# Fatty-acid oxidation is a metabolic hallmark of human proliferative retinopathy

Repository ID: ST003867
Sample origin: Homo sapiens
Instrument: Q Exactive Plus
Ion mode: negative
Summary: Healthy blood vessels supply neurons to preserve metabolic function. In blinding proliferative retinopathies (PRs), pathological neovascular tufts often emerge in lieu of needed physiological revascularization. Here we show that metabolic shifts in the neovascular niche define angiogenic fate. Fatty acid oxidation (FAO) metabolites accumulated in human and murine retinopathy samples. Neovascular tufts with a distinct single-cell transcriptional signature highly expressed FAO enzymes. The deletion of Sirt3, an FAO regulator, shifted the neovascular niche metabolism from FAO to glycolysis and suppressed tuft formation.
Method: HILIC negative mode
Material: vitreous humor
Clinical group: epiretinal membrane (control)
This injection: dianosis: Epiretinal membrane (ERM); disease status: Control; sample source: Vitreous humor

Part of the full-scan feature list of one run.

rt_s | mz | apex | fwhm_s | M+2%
445 | 172.952 | 2.3e5 | 1 | -
445 | 175.037 | 2.2e5 | 17 | -
445 | 105.019 | 1.6e6 | 4 | -
446 | 135.030 | 1.1e6 | 4 | -
446 | 76.970 | 1.8e6 | 3 | -
446 | 127.002 | 7.3e5 | 2 | -
447 | 142.020 | 7.1e5 | 31 | -
447 | 112.040 | 3.5e5 | 6 | -
447 | 148.033 | 2.1e5 | 6 | -
447 | 99.045 | 4.9e5 | 5 | -
447 | 142.999 | 2.5e5 | 5 | -
448 | 89.024 | 1.9e6 | 4 | -
448 | 115.040 | 3.3e5 | 16 | -
448 | 132.996 | 2.9e5 | 7 | -
449 | 127.002 | 5.9e5 | 2 | -
450 | 103.004 | 3.3e5 | 4 | -
450 | 172.950 | 2.8e5 | 10 | -
450 | 155.947 | 6.1e5 | 103 | -
450 | 108.996 | 1.1e6 | 12 | -
451 | 357.062 | 1.9e5 | 7 | -
451 | 173.082 | 2.3e5 | 7 | -
452 | 103.004 | 9.0e5 | 1 | -
452 | 175.061 | 4.6e5 | 2 | -
452 | 142.999 | 2.0e5 | 2 | -
453 | 175.061 | 6.3e5 | 4 | -
453 | 142.999 | 2.1e5 | 4 | -
453 | 213.075 | 2.1e5 | 8 | -
453 | 89.024 | 1.8e6 | 3 | -
453 | 87.045 | 7.8e5 | 1 | -
454 | 212.089 | 1.5e5 | 56 | -
454 | 73.029 | 6.6e5 | 2 | -
455 | 172.950 | 3.0e5 | 6 | -
455 | 73.029 | 8.9e5 | 1 | -
455 | 131.035 | 8.9e5 | 3 | -
456 | 73.029 | 9.3e5 | 3 | -
456 | 105.019 | 1.6e6 | 2 | -
456 | 163.025 | 3.2e5 | 6 | -
456 | 172.951 | 2.9e5 | 6 | -
458 | 103.004 | 1.5e6 | 4 | -
458 | 119.035 | 3.5e5 | 6 | -
458 | 142.999 | 2.0e5 | 7 | -
460 | 138.971 | 6.3e5 | 2 | -
460 | 117.019 | 9.7e5 | 7 | -
461 | 136.991 | 3.3e5 | 111 | -
461 | 115.004 | 1.4e6 | 8 | -
461 | 108.996 | 1.2e6 | 4 | -
461 | 138.971 | 7.9e5 | 2 | -
461 | 100.988 | 1.4e5 | 1 | -
462 | 118.999 | 4.8e5 | 3 | -
462 | 166.044 | 1.8e5 | 4 | -
462 | 129.019 | 7.1e5 | 3 | -
463 | 89.024 | 1.8e6 | 8 | -
463 | 147.030 | 4.7e5 | 6 | -
463 | 127.001 | 6.8e5 | 4 | -
463 | 118.999 | 4.7e5 | 3 | -
463 | 172.951 | 3.6e5 | 9 | -
463 | 175.036 | 2.8e5 | 12 | -
463 | 100.988 | 1.9e5 | 2 | -
463 | 205.072 | 1.8e5 | 9 | -
463 | 214.082 | 1.8e5 | 5 | -
464 | 85.030 | 3.2e5 | 7 | -
464 | 213.075 | 2.0e5 | 5 | -
464 | 486.316 | 2.4e5 | 192 | -
464 | 89.024 | 1.8e6 | 3 | -
464 | 105.019 | 1.6e6 | 4 | -
464 | 115.004 | 1.5e6 | 9 | -
464 | 155.947 | 7.0e5 | 14 | -
465 | 212.065 | 3.1e5 | 32 | -
467 | 212.086 | 3.1e5 | 73 | -
467 | 119.017 | 6.6e5 | 34 | -
467 | 172.951 | 2.8e5 | 3 | -
467 | 95.980 | 5.2e5 | 39 | -
468 | 141.020 | 2.4e5 | 2 | -
468 | 175.036 | 2.2e5 | 12 | -
468 | 482.102 | 1.4e5 | 5 | -
468 | 172.951 | 2.9e5 | 6 | -
469 | 89.024 | 1.7e6 | 3 | -
469 | 155.947 | 6.8e5 | 5 | -
470 | 108.996 | 1.2e6 | 7 | -
471 | 89.024 | 1.7e6 | 1 | -
471 | 132.996 | 3.1e5 | 72 | -
472 | 88.988 | 7.2e5 | 1 | -
472 | 98.956 | 5.6e5 | 2 | -
472 | 101.024 | 2.9e5 | 13 | -
473 | 108.996 | 1.1e6 | 26 | -
473 | 175.037 | 2.1e5 | 4 | -
473 | 118.942 | 1.8e5 | 5 | -
473 | 214.082 | 1.7e5 | 13 | -
473 | 89.024 | 1.7e6 | 3 | -
473 | 127.077 | 3.8e5 | 6 | -
473 | 143.035 | 2.1e5 | 7 | -
473 | 175.036 | 2.1e5 | 10 | -
473 | 194.928 | 1.5e5 | 4 | -
474 | 142.999 | 2.2e5 | 7 | -
474 | 135.030 | 4.1e5 | 35 | -
474 | 101.024 | 3.3e5 | 36 | -
474 | 145.014 | 2.8e5 | 42 | -
474 | 178.963 | 2.3e5 | 5 | -
474 | 99.045 | 1.6e5 | 6 | -
475 | 127.001 | 5.6e5 | 1 | -
476 | 119.017 | 6.0e5 | 67 | -
477 | 175.036 | 2.1e5 | 4 | -
477 | 166.015 | 1.5e5 | 5 | -
478 | 142.999 | 1.7e5 | 2 | -
478 | 89.024 | 1.6e6 | 7 | -
480 | 175.036 | 2.1e5 | 8 | -
481 | 141.021 | 1.6e5 | 2 | -
482 | 176.043 | 1.6e6 | 58 | -
482 | 155.947 | 7.6e5 | 7 | -
483 | 105.019 | 1.6e6 | 11 | -
483 | 127.001 | 5.9e5 | 6 | -
483 | 254.020 | 1.9e5 | 64 | -
484 | 115.004 | 6.8e5 | 2 | -
484 | 103.004 | 2.5e5 | 50 | -
484 | 175.037 | 2.1e5 | 1 | -
485 | 254.982 | 1.8e5 | 5 | -
485 | 115.004 | 6.7e5 | 5 | -
485 | 175.036 | 2.3e5 | 16 | -
486 | 89.024 | 1.8e6 | 6 | -
486 | 117.019 | 6.3e5 | 7 | -
486 | 96.960 | 1.5e5 | 5 | -
487 | 96.977 | 3.3e5 | 87 | -
488 | 212.086 | 3.0e5 | 25 | -
488 | 127.001 | 5.6e5 | 8 | -
490 | 172.950 | 3.4e5 | 21 | -
490 | 155.947 | 6.7e5 | 2 | -
490 | 246.940 | 3.8e5 | 292 | -
491 | 89.024 | 1.6e6 | 3 | -
491 | 115.004 | 6.2e5 | 59 | -
492 | 172.951 | 3.6e5 | 7 | -
492 | 313.042 | 2.9e5 | 277 | -
492 | 214.082 | 1.8e5 | 23 | -
494 | 121.030 | 6.9e5 | 4 | -
494 | 127.001 | 5.4e5 | 6 | -
495 | 105.019 | 1.5e6 | 7 | -
495 | 212.065 | 2.9e5 | 22 | -
495 | 142.020 | 4.9e5 | 9 | -
495 | 127.002 | 4.7e5 | 2 | -
496 | 175.037 | 1.8e5 | 3 | -
497 | 213.075 | 2.2e5 | 28 | -
498 | 108.996 | 9.5e5 | 4 | -
498 | 142.999 | 1.8e5 | 9 | -
500 | 213.075 | 1.9e5 | 3 | -
501 | 105.019 | 1.4e6 | 3 | -
501 | 175.037 | 1.9e5 | 15 | -
502 | 172.951 | 3.3e5 | 10 | -
502 | 240.871 | 1.9e5 | 6 | -
502 | 175.036 | 2.1e5 | 32 | -
503 | 155.947 | 7.8e5 | 13 | -
503 | 95.980 | 5.6e5 | 33 | -
503 | 108.996 | 8.8e5 | 3 | -
504 | 155.947 | 7.5e5 | 1 | -
504 | 228.370 | 1.5e5 | 2 | -
504 | 172.950 | 3.5e5 | 7 | -
504 | 213.075 | 2.2e5 | 4 | -
505 | 89.024 | 1.7e6 | 7 | -
505 | 105.019 | 1.4e6 | 5 | -
505 | 155.947 | 7.8e5 | 2 | -
505 | 179.035 | 6.0e5 | 7 | -
505 | 127.001 | 5.1e5 | 7 | -
505 | 135.045 | 2.9e5 | 7 | -
505 | 142.999 | 1.6e5 | 10 | -
506 | 121.030 | 7.6e5 | 2 | -
506 | 108.996 | 9.3e5 | 8 | -
507 | 155.947 | 7.7e5 | 1 | -
507 | 116.929 | 3.9e5 | 28 | -
507 | 305.571 | 7.3e5 | 6 | -
507 | 112.937 | 5.6e5 | 3 | -
508 | 611.148 | 1.5e6 | 6 | 11
508 | 105.019 | 1.2e6 | 1 | -
508 | 633.129 | 1.9e5 | 7 | -
508 | 95.980 | 4.8e5 | 2 | -
508 | 272.089 | 1.8e5 | 6 | -
509 | 306.067 | 2.8e5 | 5 | -
509 | 316.060 | 2.3e5 | 6 | -
509 | 327.063 | 1.4e5 | 6 | -
509 | 89.024 | 1.5e6 | 1 | -
509 | 213.075 | 1.7e5 | 2 | -
510 | 155.947 | 7.8e5 | 4 | -
511 | 89.024 | 1.7e6 | 6 | -
511 | 105.019 | 1.4e6 | 3 | -
511 | 127.001 | 4.8e5 | 15 | -
512 | 173.961 | 1.6e5 | 4 | -
513 | 129.019 | 1.6e5 | 10 | -
513 | 105.019 | 1.5e6 | 2 | -
513 | 172.951 | 3.7e5 | 12 | -
513 | 142.999 | 1.9e5 | 2 | -
513 | 96.970 | 8.2e5 | 1 | -
514 | 214.082 | 1.7e5 | 8 | -
514 | 108.996 | 9.1e5 | 3 | -
514 | 116.929 | 4.3e5 | 6 | -
515 | 78.959 | 6.6e5 | 2 | -
515 | 89.024 | 1.5e6 | 1 | -
515 | 212.065 | 2.8e5 | 9 | -
516 | 78.959 | 1.4e6 | 1 | -
516 | 142.999 | 1.5e5 | 3 | -
517 | 142.999 | 1.7e5 | 15 | -
517 | 89.024 | 1.6e6 | 4 | -
517 | 172.951 | 3.7e5 | 6 | -
518 | 108.996 | 8.5e5 | 5 | -
